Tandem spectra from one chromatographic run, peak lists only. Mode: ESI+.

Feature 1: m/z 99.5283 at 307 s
88.999 | 84,
88.025 | 83,
84.947 | 64,
79.014 | 100

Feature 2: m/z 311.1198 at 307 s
311.124 | 100,
292.219 | 4,
269.993 | 4,
186.091 | 5,
185.134 | 5,
163.114 | 3,
160.955 | 4,
159.115 | 4,
144.932 | 5,
142.937 | 19,
123.119 | 5,
119.094 | 5,
105.067 | 4,
97.064 | 4

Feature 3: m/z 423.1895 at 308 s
400.133 | 80,
379.195 | 92,
360.284 | 74,
324.135 | 68,
269.189 | 67,
252.929 | 71,
251.120 | 71,
231.112 | 89,
225.005 | 68,
190.118 | 67,
157.108 | 84,
155.103 | 100,
115.960 | 91,
96.049 | 67

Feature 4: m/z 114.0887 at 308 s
114.091 | 100,
101.991 | 13,
96.082 | 11,
86.057 | 11

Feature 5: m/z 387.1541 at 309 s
365.153 | 22,
364.146 | 23,
359.138 | 31,
342.132 | 21,
341.132 | 100,
331.127 | 25,
323.122 | 35,
306.117 | 16,
254.245 | 49,
243.161 | 24,
195.958 | 15,
172.938 | 22,
154.932 | 17,
136.921 | 29

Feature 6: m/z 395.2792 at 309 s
312.130 | 75,
311.132 | 100,
308.865 | 70,
278.124 | 69,
245.134 | 72,
219.987 | 82,
202.985 | 68,
201.975 | 93,
183.962 | 83,
142.046 | 92,
133.087 | 86,
123.044 | 62,
104.009 | 79,
97.099 | 64

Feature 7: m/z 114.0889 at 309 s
114.091 | 100,
110.510 | 16,
102.513 | 13

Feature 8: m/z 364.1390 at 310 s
347.187 | 30,
343.130 | 50,
341.128 | 100,
337.203 | 34,
324.121 | 31,
322.160 | 32,
305.105 | 29,
247.120 | 37,
235.151 | 35,
179.014 | 32,
154.925 | 34,
138.051 | 28,
126.027 | 34,
86.105 | 30

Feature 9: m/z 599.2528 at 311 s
599.262 | 52,
597.472 | 9,
597.341 | 34,
584.305 | 14,
331.156 | 9,
311.124 | 100,
230.244 | 29,
227.124 | 13,
199.166 | 11,
164.921 | 9,
159.115 | 9,
157.083 | 9,
142.937 | 27,
111.046 | 11

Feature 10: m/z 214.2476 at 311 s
214.251 | 100,
212.235 | 9,
197.116 | 12,
195.137 | 15,
126.989 | 3,
126.101 | 7,
105.049 | 7

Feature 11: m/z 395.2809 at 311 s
395.285 | 100,
383.213 | 16,
327.083 | 14,
315.228 | 14,
311.125 | 20,
287.101 | 14,
262.121 | 14,
219.987 | 16,
212.137 | 16,
192.877 | 15,
183.964 | 23,
175.040 | 14,
142.939 | 15,
93.082 | 16

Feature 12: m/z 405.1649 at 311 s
400.127 | 45,
389.248 | 45,
365.149 | 53,
346.129 | 46,
341.137 | 100,
305.104 | 57,
298.155 | 48,
231.119 | 45,
172.947 | 52,
165.093 | 51,
156.998 | 49,
121.041 | 47,
115.964 | 68,
109.063 | 48

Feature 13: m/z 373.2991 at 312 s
371.325 | 9,
357.216 | 2,
327.297 | 2,
275.271 | 2,
269.264 | 26,
268.263 | 100,
256.257 | 3,
255.249 | 19,
254.248 | 97,
254.061 | 2,
226.216 | 8,
211.208 | 2,
120.065 | 2,
111.117 | 2

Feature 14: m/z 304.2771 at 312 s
294.127 | 44,
285.279 | 64,
270.150 | 59,
262.143 | 39,
256.261 | 100,
250.268 | 52,
224.239 | 73,
172.940 | 88,
171.105 | 56,
154.928 | 47,
152.148 | 47,
136.922 | 57,
111.117 | 45,
109.100 | 71

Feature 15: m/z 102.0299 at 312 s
100.077 | 3,
100.032 | 19,
99.007 | 16,
98.051 | 12,
97.027 | 35,
88.023 | 69,
82.019 | 15,
81.010 | 14,
79.092 | 3,
79.048 | 2,
79.017 | 100

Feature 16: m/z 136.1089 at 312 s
136.111 | 100,
121.087 | 12,
117.960 | 17,
113.035 | 19

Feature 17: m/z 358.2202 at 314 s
343.202 | 73,
342.195 | 100,
341.139 | 21,
335.061 | 23,
327.190 | 29,
327.119 | 20,
295.224 | 20,
277.142 | 20,
268.261 | 32,
260.133 | 20,
251.150 | 19,
217.102 | 20,
205.143 | 21,
178.068 | 19

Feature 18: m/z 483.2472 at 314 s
481.305 | 73,
481.262 | 40,
461.287 | 39,
371.177 | 39,
346.816 | 41,
314.165 | 39,
308.106 | 42,
295.156 | 69,
267.116 | 56,
255.894 | 39,
239.127 | 100,
188.103 | 44,
177.121 | 39,
171.110 | 45

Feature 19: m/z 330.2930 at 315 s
312.260 | 23,
294.281 | 100,
292.254 | 23,
289.150 | 27,
284.164 | 27,
276.768 | 24,
264.282 | 25,
240.254 | 25,
165.177 | 26,
147.051 | 23,
137.136 | 27,
133.096 | 23,
120.957 | 46,
95.084 | 27

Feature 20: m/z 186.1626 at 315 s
186.165 | 100,
182.153 | 12,
161.124 | 13,
149.056 | 15,
145.952 | 12,
142.118 | 13,
140.114 | 15,
133.099 | 16,
128.104 | 45,
126.989 | 12,
125.989 | 14,
114.949 | 14,
95.093 | 13,
85.098 | 16

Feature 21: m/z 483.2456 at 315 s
483.252 | 100,
481.288 | 24,
481.218 | 21,
444.717 | 16,
415.169 | 15,
304.266 | 26,
278.220 | 15,
276.156 | 18,
241.186 | 16,
239.129 | 27,
230.244 | 22,
227.133 | 20,
185.159 | 16,
123.040 | 16

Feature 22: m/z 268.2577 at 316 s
249.117 | 37,
245.087 | 100,
238.090 | 34,
236.135 | 34,
236.084 | 59,
227.142 | 38,
227.084 | 33,
215.148 | 36,
169.051 | 73,
160.043 | 32,
136.994 | 33,
119.090 | 35,
107.078 | 41,
93.074 | 43

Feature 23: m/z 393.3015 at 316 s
393.307 | 100,
391.202 | 23,
343.116 | 32,
335.302 | 29,
311.171 | 24,
311.121 | 44,
291.241 | 23,
290.250 | 43,
268.267 | 30,
268.259 | 41,
201.977 | 47,
183.967 | 45,
175.133 | 21,
125.088 | 23

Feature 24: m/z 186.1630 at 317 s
186.166 | 100,
181.985 | 30,
156.134 | 59,
145.040 | 39,
144.964 | 25,
143.990 | 30,
143.963 | 31,
129.967 | 26,
128.103 | 56,
122.090 | 28,
119.975 | 27,
118.985 | 36,
114.091 | 26,
101.081 | 32

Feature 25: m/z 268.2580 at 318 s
254.096 | 75,
250.108 | 98,
245.098 | 82,
236.053 | 92,
219.107 | 84,
205.063 | 84,
191.183 | 98,
169.043 | 100,
161.092 | 95,
138.037 | 82,
129.055 | 77,
127.149 | 82,
107.083 | 92,
101.059 | 84

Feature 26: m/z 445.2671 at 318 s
443.256 | 51,
443.238 | 36,
397.153 | 51,
379.143 | 56,
361.140 | 52,
323.322 | 38,
282.135 | 37,
275.150 | 51,
239.132 | 100,
195.112 | 35,
193.924 | 43,
183.042 | 36,
181.122 | 37,
173.050 | 36

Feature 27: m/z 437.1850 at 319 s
435.271 | 100,
417.270 | 35,
414.124 | 28,
392.763 | 27,
343.186 | 27,
310.168 | 28,
254.241 | 26,
233.226 | 28,
145.062 | 28,
138.915 | 27,
133.067 | 27,
127.066 | 27,
111.082 | 26,
101.057 | 28

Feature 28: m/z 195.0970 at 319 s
195.098 | 84,
168.077 | 17,
167.101 | 21,
167.070 | 100,
166.952 | 10,
149.059 | 27,
136.075 | 18,
132.906 | 23,
113.936 | 15,
95.048 | 17,
83.085 | 21

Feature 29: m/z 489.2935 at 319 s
487.322 | 100,
487.277 | 47,
486.251 | 34,
475.679 | 34,
436.321 | 39,
319.207 | 36,
311.150 | 34,
311.125 | 58,
278.141 | 33,
193.132 | 33,
175.116 | 33,
147.039 | 32,
126.054 | 32,
117.072 | 33

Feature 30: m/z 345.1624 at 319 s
343.251 | 35,
341.127 | 34,
325.204 | 21,
305.111 | 25,
254.248 | 23,
242.239 | 20,
241.236 | 20,
240.235 | 34,
227.061 | 23,
226.252 | 21,
226.212 | 42,
163.002 | 100,
136.922 | 35,
109.102 | 31

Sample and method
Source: Homo sapiens
Instrument: maXis
This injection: extract: ethanol-water (1:1); time: 4 months after first collection (Time2); material: hand skin swab; method: maXis Impact, ESI positive
Data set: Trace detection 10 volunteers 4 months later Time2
